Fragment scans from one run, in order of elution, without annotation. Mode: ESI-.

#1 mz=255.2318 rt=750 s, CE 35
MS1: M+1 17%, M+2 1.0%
```
255.2320: 100;
255.2866: 1
```

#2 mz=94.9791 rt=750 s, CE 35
```
76.9686: 100;
94.9792: 63
```

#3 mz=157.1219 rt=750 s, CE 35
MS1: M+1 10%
```
65.0129: 1;
74.9920: 1;
83.0121: 2;
87.0437: 1;
90.9698: 6;
97.0643: 1;
102.0083: 32;
111.0798: 1;
113.0194: 1;
113.0593: 7;
113.0957: 2;
114.0906: 1;
129.0544: 1;
130.0032: 8;
133.0168: 1;
139.0749: 2;
157.1219: 100
```

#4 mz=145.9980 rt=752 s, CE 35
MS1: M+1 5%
```
59.0125: 2;
65.9971: 100;
67.0004: 3;
74.0232: 3;
87.0073: 3;
102.0082: 9;
145.9981: 45
```

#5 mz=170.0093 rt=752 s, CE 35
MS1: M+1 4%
```
59.0126: 9;
65.9971: 55;
67.0004: 7;
83.0237: 8;
84.0075: 7;
89.0130: 10;
90.0085: 9;
96.9585: 18;
100.9865: 16;
102.0081: 12;
109.0646: 7;
111.0801: 21;
116.0241: 17;
118.0033: 43;
124.0023: 8;
126.0907: 11;
126.0993: 19;
127.0752: 51;
127.1116: 16;
127.9977: 12;
128.0110: 8;
142.1222: 17;
142.9639: 37;
143.0068: 15;
144.0189: 100;
152.1061: 7;
153.0906: 17;
170.0097: 41
```

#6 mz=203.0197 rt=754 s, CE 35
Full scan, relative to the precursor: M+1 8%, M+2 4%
```
77.0130: 23;
105.0080: 11;
121.0029: 30;
132.0189: 3;
133.0029: 33;
148.0137: 3;
148.9977: 22;
160.0140: 3;
176.0088: 100;
177.0135: 3
```

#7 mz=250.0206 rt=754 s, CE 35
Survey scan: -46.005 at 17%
```
65.0129: 3;
93.0079: 9;
108.0187: 6;
109.0028: 19;
133.9981: 5;
136.0137: 7;
136.9978: 9;
152.0089: 5;
166.0531: 12;
168.0303: 2;
179.0210: 2;
180.0038: 100;
180.0291: 35;
196.0251: 5;
206.0096: 6;
207.0148: 13;
207.0413: 6;
214.9257: 3;
222.0525: 6
```

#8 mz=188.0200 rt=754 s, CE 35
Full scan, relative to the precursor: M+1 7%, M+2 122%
```
65.0130: 19;
65.9971: 15;
89.0126: 4;
89.9968: 3;
90.0082: 6;
117.0081: 14;
117.0193: 4;
117.0273: 2;
118.0032: 100;
119.0065: 2;
125.0956: 3;
126.0990: 4;
138.9403: 2;
139.9366: 5;
144.0188: 4;
145.0135: 8;
148.9603: 6;
160.0139: 17;
160.0256: 5;
161.0092: 49
```

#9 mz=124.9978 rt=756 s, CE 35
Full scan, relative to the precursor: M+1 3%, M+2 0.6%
```
63.8831: 1;
81.0075: 1;
124.9979: 100
```

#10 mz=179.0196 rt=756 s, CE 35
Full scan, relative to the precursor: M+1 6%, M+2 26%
```
65.0131: 100;
65.9971: 51;
87.0073: 3;
93.0081: 5;
108.0188: 17;
109.0028: 77;
110.0064: 3;
136.0137: 46;
152.0092: 5;
161.0442: 3;
161.9933: 4;
179.0221: 10
```

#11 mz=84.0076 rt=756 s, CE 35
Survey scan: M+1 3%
```
59.3203: 28;
69.6424: 37;
74.3359: 33;
84.0075: 100
```

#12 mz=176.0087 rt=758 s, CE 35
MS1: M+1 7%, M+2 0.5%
```
65.9969: 3;
77.0130: 43;
90.0082: 4;
105.0080: 5;
105.9919: 2;
121.0029: 79;
122.0061: 2;
133.0028: 4;
148.9977: 22;
149.9813: 2;
176.0087: 100
```

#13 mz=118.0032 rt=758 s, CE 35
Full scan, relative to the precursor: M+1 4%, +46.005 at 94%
```
59.0124: 1;
65.9971: 9;
72.0074: 1;
73.0279: 1;
74.0232: 3;
74.0314: 2;
94.9919: 1;
118.0032: 100
```

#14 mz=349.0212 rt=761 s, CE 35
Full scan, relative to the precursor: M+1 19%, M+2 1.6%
```
157.0142: 7;
165.0192: 100;
190.0143: 8;
206.0095: 5;
266.0211: 10;
279.0285: 2;
293.0319: 14;
294.0154: 23;
321.0261: 11;
349.0203: 29
```

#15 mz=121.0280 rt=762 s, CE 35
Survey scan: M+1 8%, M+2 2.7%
```
54.0696: 1;
62.0789: 1;
65.9971: 23;
66.0334: 1;
67.0004: 1;
70.9498: 1;
76.0381: 1;
79.9558: 1;
93.0331: 10;
94.0284: 7;
94.0341: 1;
94.9916: 9;
121.0281: 100
```

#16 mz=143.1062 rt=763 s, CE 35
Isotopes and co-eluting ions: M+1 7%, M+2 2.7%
```
57.0330: 1;
59.0124: 2;
69.0330: 1;
71.0122: 1;
71.0486: 1;
72.0439: 1;
73.0280: 3;
74.0234: 1;
76.9895: 1;
83.0486: 2;
85.0279: 1;
87.0073: 2;
87.0437: 1;
89.0128: 3;
97.0642: 3;
99.0436: 9;
99.0800: 5;
99.9242: 4;
100.0025: 6;
100.0388: 1;
100.0753: 1;
110.9380: 1;
113.0228: 2;
115.0387: 1;
116.0236: 1;
117.0074: 1;
125.0593: 3;
143.1061: 100
```

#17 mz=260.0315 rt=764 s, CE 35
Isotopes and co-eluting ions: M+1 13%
```
190.0145: 100;
206.0093: 2;
217.0256: 38;
260.0319: 2
```

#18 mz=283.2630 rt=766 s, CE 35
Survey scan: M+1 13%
```
109.9406: 1;
135.9436: 1;
190.0141: 1;
256.0369: 5;
283.2631: 100
```

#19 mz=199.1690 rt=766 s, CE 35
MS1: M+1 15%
```
59.0122: 1;
65.9969: 2;
73.0279: 2;
74.9924: 1;
101.0129: 3;
102.0081: 4;
117.0079: 4;
126.0083: 11;
128.0241: 2;
131.0349: 2;
137.0957: 3;
144.0184: 2;
145.0138: 2;
154.0035: 9;
154.9582: 2;
155.0347: 2;
155.1064: 16;
155.1428: 2;
157.0139: 4;
171.0058: 3;
172.0136: 4;
172.0260: 3;
172.9971: 2;
173.0092: 4;
181.0137: 1;
181.9982: 41;
183.0019: 3;
199.1689: 100
```

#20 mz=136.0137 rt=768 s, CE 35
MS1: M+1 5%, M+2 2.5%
```
65.0130: 51;
65.9971: 91;
93.0079: 11;
109.0028: 7;
109.9405: 28;
136.0137: 100
```

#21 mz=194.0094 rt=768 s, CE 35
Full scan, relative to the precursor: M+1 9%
```
65.9971: 100;
102.0082: 48;
118.0032: 2;
142.0030: 3;
164.0116: 3;
166.0144: 4;
194.0094: 77
```

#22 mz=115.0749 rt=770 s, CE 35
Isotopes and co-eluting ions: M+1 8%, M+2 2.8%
```
56.9534: 1;
59.0124: 5;
69.0328: 1;
71.0124: 4;
71.0487: 26;
72.0439: 3;
73.0392: 1;
74.0233: 3;
74.9924: 3;
87.0549: 1;
89.0129: 1;
97.0280: 3;
98.0233: 3;
100.9113: 1;
115.0749: 100
```

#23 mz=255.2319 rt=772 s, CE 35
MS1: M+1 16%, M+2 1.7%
```
254.9178: 1;
255.2319: 100;
255.2869: 1
```

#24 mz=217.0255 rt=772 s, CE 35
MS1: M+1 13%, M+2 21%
```
190.0145: 100;
217.0256: 26
```

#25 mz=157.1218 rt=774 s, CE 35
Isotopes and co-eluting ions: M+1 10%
```
65.0130: 1;
74.9922: 1;
83.0122: 1;
90.9699: 6;
97.0645: 1;
102.0083: 31;
113.0593: 8;
113.0955: 2;
129.0540: 1;
130.0032: 9;
139.0746: 1;
157.1219: 100
```

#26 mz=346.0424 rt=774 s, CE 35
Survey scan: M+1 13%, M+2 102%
```
135.9435: 3;
179.0223: 2;
180.0303: 4;
190.0145: 21;
205.0252: 9;
206.0094: 38;
260.0320: 6;
276.0264: 100;
286.0110: 7;
319.0324: 10
```

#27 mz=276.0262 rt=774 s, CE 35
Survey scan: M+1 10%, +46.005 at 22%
```
102.0079: 4;
178.0137: 4;
180.0302: 6;
181.0141: 2;
190.0143: 16;
205.0255: 14;
206.0095: 100;
233.0213: 2;
249.0149: 2;
276.0278: 7
```

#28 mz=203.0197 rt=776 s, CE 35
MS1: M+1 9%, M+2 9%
```
77.0130: 23;
89.0131: 6;
105.0079: 12;
121.0029: 30;
132.0190: 4;
133.0028: 35;
148.0137: 4;
148.9977: 24;
160.0137: 7;
176.0087: 100;
177.0117: 2
```

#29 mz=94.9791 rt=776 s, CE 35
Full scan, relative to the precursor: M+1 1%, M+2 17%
```
76.9685: 100;
94.9791: 69
```

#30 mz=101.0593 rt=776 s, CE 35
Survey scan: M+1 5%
```
56.9943: 6;
57.0330: 1;
58.0283: 2;
60.0076: 2;
60.9917: 33;
73.0281: 4;
73.9949: 2;
99.0417: 1;
101.0593: 100
```

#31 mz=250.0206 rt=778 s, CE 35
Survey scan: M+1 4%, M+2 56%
```
65.0130: 2;
93.0080: 8;
108.0187: 5;
109.0028: 19;
133.9981: 5;
136.0137: 6;
136.9977: 8;
152.0088: 4;
166.0529: 14;
168.0307: 3;
179.0213: 2;
180.0038: 100;
180.0292: 37;
196.0244: 5;
206.0095: 7;
207.0145: 13;
207.0400: 5;
214.9257: 3;
222.0525: 6
```

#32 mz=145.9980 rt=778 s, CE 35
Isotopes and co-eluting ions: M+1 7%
```
59.0123: 3;
65.9971: 100;
67.0002: 2;
85.0278: 2;
87.0073: 3;
102.0083: 9;
145.9981: 46
```

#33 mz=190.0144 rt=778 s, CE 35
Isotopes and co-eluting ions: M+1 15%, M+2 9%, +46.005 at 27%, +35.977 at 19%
```
65.9969: 1;
78.8928: 1;
87.0072: 1;
93.0080: 1;
111.0068: 1;
114.0080: 2;
120.0194: 1;
121.0021: 1;
136.0136: 1;
136.9978: 2;
164.0089: 1;
190.0145: 100
```

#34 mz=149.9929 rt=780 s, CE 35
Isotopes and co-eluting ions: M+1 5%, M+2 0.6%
```
97.9870: 3;
106.0031: 76;
121.9980: 14;
136.0152: 3;
149.9928: 100
```

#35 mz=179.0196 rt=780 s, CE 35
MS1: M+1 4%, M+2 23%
```
65.0131: 100;
65.9971: 52;
87.0072: 3;
93.0078: 5;
108.0188: 20;
109.0028: 80;
126.0082: 2;
136.0137: 47;
152.0084: 5;
161.0440: 3;
161.9929: 3;
179.0220: 8
```

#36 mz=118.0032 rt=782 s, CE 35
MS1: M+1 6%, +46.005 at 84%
```
59.0122: 1;
65.9970: 8;
72.0076: 1;
73.0280: 1;
74.0232: 2;
74.0314: 2;
94.9915: 1;
118.0032: 100
```

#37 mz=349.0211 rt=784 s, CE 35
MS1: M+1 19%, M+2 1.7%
```
157.0142: 6;
165.0192: 100;
190.0142: 8;
206.0096: 4;
266.0211: 10;
293.0320: 14;
294.0156: 23;
321.0262: 11;
349.0204: 27
```

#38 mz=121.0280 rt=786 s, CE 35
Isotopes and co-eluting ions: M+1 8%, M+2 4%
```
65.9971: 23;
66.0335: 1;
71.0123: 1;
79.9560: 1;
93.0332: 9;
94.0285: 7;
94.9916: 11;
96.0891: 1;
108.0208: 1;
115.9953: 1;
121.0281: 100
```

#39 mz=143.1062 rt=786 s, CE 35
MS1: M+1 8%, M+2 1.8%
```
57.0330: 2;
59.0124: 2;
69.0329: 1;
71.0123: 1;
71.0486: 2;
73.0281: 3;
74.0234: 1;
76.9898: 1;
83.0489: 3;
85.0279: 1;
87.0073: 2;
87.0435: 1;
89.0129: 2;
97.0279: 1;
97.0645: 2;
99.0437: 8;
99.0801: 5;
99.9244: 4;
100.0024: 7;
100.0389: 1;
100.0752: 1;
102.0544: 1;
110.9380: 1;
113.0227: 2;
115.0386: 1;
116.0242: 1;
125.0593: 4;
143.1062: 100
```

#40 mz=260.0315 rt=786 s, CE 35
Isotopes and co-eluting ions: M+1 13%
```
190.0145: 100;
206.0092: 2;
217.0255: 36;
260.0318: 3
```

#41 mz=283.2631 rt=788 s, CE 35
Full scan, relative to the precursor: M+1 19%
```
135.9435: 1;
184.9363: 1;
190.0148: 1;
229.0264: 1;
256.0365: 5;
283.2631: 100
```

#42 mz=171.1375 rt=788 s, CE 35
```
59.0122: 2;
65.0130: 2;
65.9968: 3;
71.0487: 2;
83.0486: 2;
84.0077: 2;
85.0281: 1;
89.0129: 3;
96.9587: 5;
99.0797: 2;
100.0024: 2;
100.9864: 3;
102.0085: 2;
109.0641: 2;
111.0800: 5;
116.0236: 2;
125.0957: 2;
127.0750: 14;
127.1112: 9;
127.9970: 2;
130.0859: 3;
131.0112: 1;
142.9635: 5;
144.0188: 19;
145.0033: 2;
145.0138: 3;
153.0905: 9;
171.1376: 100
```

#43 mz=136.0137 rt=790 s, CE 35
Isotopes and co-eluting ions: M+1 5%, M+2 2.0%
```
65.0131: 48;
65.9971: 90;
93.0080: 11;
109.0028: 7;
109.9405: 16;
136.0137: 100
```

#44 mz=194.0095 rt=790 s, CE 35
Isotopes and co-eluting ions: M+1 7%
```
65.9971: 100;
102.0083: 48;
118.0034: 2;
142.0032: 4;
164.0114: 3;
166.0144: 4;
194.0093: 81
```

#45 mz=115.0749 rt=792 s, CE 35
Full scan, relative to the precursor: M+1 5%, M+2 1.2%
```
59.0124: 5;
69.0331: 1;
71.0123: 3;
71.0487: 29;
72.0439: 2;
73.0281: 1;
73.0392: 1;
74.0232: 3;
74.9923: 4;
87.0549: 1;
89.0128: 2;
97.0279: 4;
97.0394: 2;
98.0233: 3;
115.0749: 100
```

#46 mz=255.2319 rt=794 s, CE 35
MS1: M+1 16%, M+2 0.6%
```
254.9174: 1;
255.2320: 100;
255.2870: 1
```

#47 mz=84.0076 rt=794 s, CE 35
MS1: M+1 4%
```
54.0598: 26;
62.0336: 31;
84.0074: 100
```

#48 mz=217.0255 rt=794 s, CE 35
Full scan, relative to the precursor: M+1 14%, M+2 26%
```
190.0145: 100;
191.0187: 2;
217.0256: 25
```

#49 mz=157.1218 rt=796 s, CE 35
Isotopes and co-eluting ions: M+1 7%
```
57.0330: 1;
59.0122: 1;
65.0132: 1;
74.9923: 1;
83.0123: 1;
85.0642: 1;
87.0432: 1;
90.9699: 7;
97.0646: 1;
102.0083: 27;
111.0796: 1;
113.0593: 7;
113.0957: 3;
130.0032: 7;
139.0745: 1;
157.1219: 100
```

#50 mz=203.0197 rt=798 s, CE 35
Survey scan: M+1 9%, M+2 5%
```
77.0130: 24;
89.0128: 2;
105.0080: 12;
121.0029: 30;
132.0190: 3;
133.0028: 34;
148.0136: 3;
148.9977: 22;
160.0135: 3;
176.0087: 100;
177.0122: 2
```

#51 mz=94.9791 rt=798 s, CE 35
```
76.9685: 100;
94.9791: 66
```

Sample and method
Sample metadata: blank injection
